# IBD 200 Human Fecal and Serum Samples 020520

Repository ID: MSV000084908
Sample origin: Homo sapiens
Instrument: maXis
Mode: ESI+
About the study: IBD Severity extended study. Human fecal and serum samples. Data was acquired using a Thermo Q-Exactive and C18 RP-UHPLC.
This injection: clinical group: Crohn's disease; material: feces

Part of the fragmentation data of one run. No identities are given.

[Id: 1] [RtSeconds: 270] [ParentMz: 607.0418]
80.0536  11
87.0432  10
89.0590  42
102.0661  27
124.0796  34
133.0840  100
144.0753  11
146.0909  13
155.0965  23
166.0873  16
177.1095  55
188.0990  13
199.1223  13
221.1345  16
END

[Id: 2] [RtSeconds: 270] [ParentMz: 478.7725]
80.0539  13
87.0423  11
89.0588  76
102.0660  31
124.0790  31
133.0844  100
144.0755  27
146.0916  17
166.0871  19
168.1060  13
177.1092  44
188.1011  11
221.1352  16
477.2507  10
END

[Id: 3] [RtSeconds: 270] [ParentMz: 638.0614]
89.0574  62
102.0643  29
124.0767  29
131.0661  10
133.0820  100
144.0721  16
146.0892  21
155.0938  23
166.0844  15
177.1068  65
188.0969  19
199.1195  16
221.1316  19
232.1221  9
END

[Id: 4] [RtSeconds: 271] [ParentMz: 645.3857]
89.0570  54
102.0649  12
124.0772  19
133.0824  100
144.0726  37
146.0896  16
155.0943  16
166.0845  50
177.1067  44
188.0967  28
199.1198  9
210.1108  24
221.1306  20
232.1220  14
END

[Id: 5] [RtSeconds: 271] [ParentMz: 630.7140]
89.0578  55
102.0644  18
124.0767  15
133.0817  100
144.0724  42
146.0881  15
155.0945  18
166.0851  40
177.1067  62
188.0977  22
210.1105  15
221.1311  20
232.1218  12
265.1577  9
END

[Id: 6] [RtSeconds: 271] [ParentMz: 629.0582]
89.0577  49
102.0645  13
124.0770  28
133.0819  100
144.0728  38
146.0884  14
155.0937  13
166.0863  37
177.1070  65
188.0983  28
210.1095  28
221.1310  32
232.1216  13
254.1346  12
END

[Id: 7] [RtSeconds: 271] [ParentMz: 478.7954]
73.0268  15
80.0525  14
87.0414  15
89.0571  49
102.0644  33
124.0769  44
133.0819  100
144.0731  21
146.0895  25
166.0857  11
168.1007  10
177.1062  41
188.0965  11
221.1301  9
END

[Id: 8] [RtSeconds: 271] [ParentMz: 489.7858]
73.0274  12
80.0527  20
87.0424  9
89.0573  60
102.0646  43
124.0772  39
133.0815  100
144.0724  24
146.0887  15
155.0945  10
166.0849  20
177.1066  60
210.1094  9
221.1312  11
END

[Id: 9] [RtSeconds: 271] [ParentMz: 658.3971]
89.0570  47
102.0648  18
124.0760  20
133.0817  100
144.0726  40
146.0897  15
155.0937  18
166.0848  46
177.1066  66
188.0964  29
199.1220  16
210.1098  32
221.1304  27
232.1222  19
END

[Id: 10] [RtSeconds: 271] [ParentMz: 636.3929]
89.0572  51
102.0640  16
124.0771  29
133.0821  100
144.0728  19
146.0898  19
155.0949  22
166.0860  14
177.1064  65
188.0985  11
199.1198  19
210.1109  7
221.1302  16
265.1564  12
END

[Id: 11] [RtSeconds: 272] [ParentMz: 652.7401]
80.0526  9
87.0419  9
89.0576  50
102.0651  24
124.0771  30
133.0823  100
144.0730  21
146.0902  14
155.0947  29
166.0857  15
177.1073  63
188.0981  11
199.1202  15
221.1328  22
END

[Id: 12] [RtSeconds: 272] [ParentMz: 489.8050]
73.0264  14
80.0523  19
87.0421  10
89.0577  66
102.0649  36
124.0771  31
133.0825  100
134.0857  7
144.0727  17
146.0900  16
155.0941  14
166.0860  13
177.1077  39
221.1334  10
END

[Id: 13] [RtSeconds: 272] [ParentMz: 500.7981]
73.0270  13
80.0519  22
87.0431  10
89.0579  64
102.0645  32
124.0776  32
133.0828  100
134.0869  7
144.0733  18
146.0900  21
155.0952  12
166.0853  15
177.1078  43
221.1323  12
END

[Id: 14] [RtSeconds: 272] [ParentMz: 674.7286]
89.0574  46
124.0786  13
133.0824  100
144.0730  30
155.0946  13
166.0855  37
177.1079  59
188.0981  30
199.1203  11
210.1120  22
221.1324  24
232.1237  17
254.1362  15
265.1557  12
END

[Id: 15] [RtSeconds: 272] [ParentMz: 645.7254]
89.0580  41
124.0776  16
133.0827  100
144.0728  30
146.0905  18
155.0931  11
166.0859  22
168.1019  10
177.1077  62
188.0981  29
210.1102  17
221.1318  28
265.1596  12
643.9931  35
END

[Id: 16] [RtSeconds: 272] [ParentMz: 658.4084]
87.0415  10
89.0575  45
102.0645  13
117.0882  10
124.0774  18
133.0824  100
144.0726  30
155.0948  16
166.0858  33
177.1074  50
188.0980  19
210.1098  13
221.1330  20
232.1218  15
END

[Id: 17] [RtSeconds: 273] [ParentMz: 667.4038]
89.0575  43
102.0656  22
117.0874  10
124.0777  29
133.0826  100
144.0728  13
146.0902  22
155.0945  27
166.0856  10
177.1080  73
188.0987  14
199.1217  15
210.1123  12
221.1322  27
END

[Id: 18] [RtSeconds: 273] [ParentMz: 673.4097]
87.0417  14
89.0580  56
102.0650  14
124.0769  24
133.0827  100
144.0736  38
155.0949  15
166.0861  37
177.1073  75
188.0986  37
210.1111  32
221.1323  24
232.1243  19
265.1598  11
END

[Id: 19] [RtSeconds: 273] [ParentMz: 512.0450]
73.0276  9
80.0530  13
87.0423  10
89.0577  60
102.0651  36
124.0777  39
133.0824  100
144.0733  26
146.0903  19
155.0947  19
166.0855  23
177.1080  52
188.0989  17
221.1318  15
END

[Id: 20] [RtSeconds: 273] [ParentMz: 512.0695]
73.0276  17
80.0538  20
87.0432  10
89.0588  90
102.0662  39
124.0790  44
133.0843  100
134.0872  8
144.0744  18
146.0925  12
155.0967  14
166.0888  11
177.1100  44
221.1351  11
END

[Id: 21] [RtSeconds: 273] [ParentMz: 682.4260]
89.0584  52
102.0658  16
124.0782  17
133.0842  100
144.0754  12
146.0918  17
155.0970  25
166.0870  15
177.1095  74
188.1003  21
199.1231  19
210.1128  11
221.1363  26
265.1624  13
END

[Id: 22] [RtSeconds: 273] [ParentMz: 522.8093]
73.0276  9
80.0533  12
89.0585  59
102.0662  28
124.0788  34
133.0838  100
144.0742  32
146.0918  15
155.0974  13
166.0874  22
177.1097  41
188.1019  14
210.1130  9
221.1351  16
END

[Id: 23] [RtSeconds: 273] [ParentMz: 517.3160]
80.0536  13
89.0587  62
102.0665  27
124.0789  31
133.0840  100
144.0752  44
146.0910  17
155.0966  15
166.0881  26
177.1099  48
188.0994  15
210.1121  18
221.1357  21
254.1390  10
END

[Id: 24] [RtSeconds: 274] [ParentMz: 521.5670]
73.0279  14
80.0534  17
87.0429  11
89.0586  63
102.0658  40
124.0788  36
133.0843  100
144.0748  32
146.0910  19
155.0961  17
166.0874  21
177.1098  46
188.1011  11
210.1142  9
END

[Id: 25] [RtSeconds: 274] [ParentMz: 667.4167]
87.0439  13
89.0590  56
102.0662  39
124.0791  29
133.0842  100
144.0747  16
146.0909  31
155.0971  34
166.0878  30
175.0939  11
177.1097  80
188.1002  21
199.1227  19
221.1337  22
END

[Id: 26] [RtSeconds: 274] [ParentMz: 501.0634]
73.0282  18
80.0531  29
87.0426  12
89.0585  60
102.0659  30
124.0791  43
133.0837  100
144.0738  22
146.0917  15
155.0979  19
166.0882  11
177.1092  51
221.1367  10
265.1604  8
END

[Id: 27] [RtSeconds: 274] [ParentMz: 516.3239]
73.0279  19
80.0538  16
87.0422  16
89.0585  89
102.0662  29
124.0790  57
133.0839  100
144.0752  32
146.0912  18
155.0973  12
166.0880  30
177.1089  51
188.1011  11
221.1355  19
END

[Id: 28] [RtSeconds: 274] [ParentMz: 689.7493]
87.0430  17
89.0583  50
124.0795  17
133.0840  100
144.0745  42
146.0920  17
155.0978  18
166.0879  46
177.1090  82
188.0999  34
210.1127  31
221.1343  38
232.1249  18
254.1390  17
END

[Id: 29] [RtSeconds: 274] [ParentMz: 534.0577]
73.0275  10
80.0537  18
89.0585  70
102.0659  32
124.0792  34
133.0841  100
144.0751  35
146.0916  24
155.0967  18
166.0871  33
177.1097  57
188.1008  20
210.1142  12
221.1358  19
END

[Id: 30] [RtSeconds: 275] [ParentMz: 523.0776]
73.0285  14
80.0542  12
87.0436  8
89.0594  55
102.0673  32
124.0798  42
133.0854  100
144.0756  14
146.0934  13
155.0988  12
166.0889  16
177.1109  40
188.1020  8
221.1375  10
END
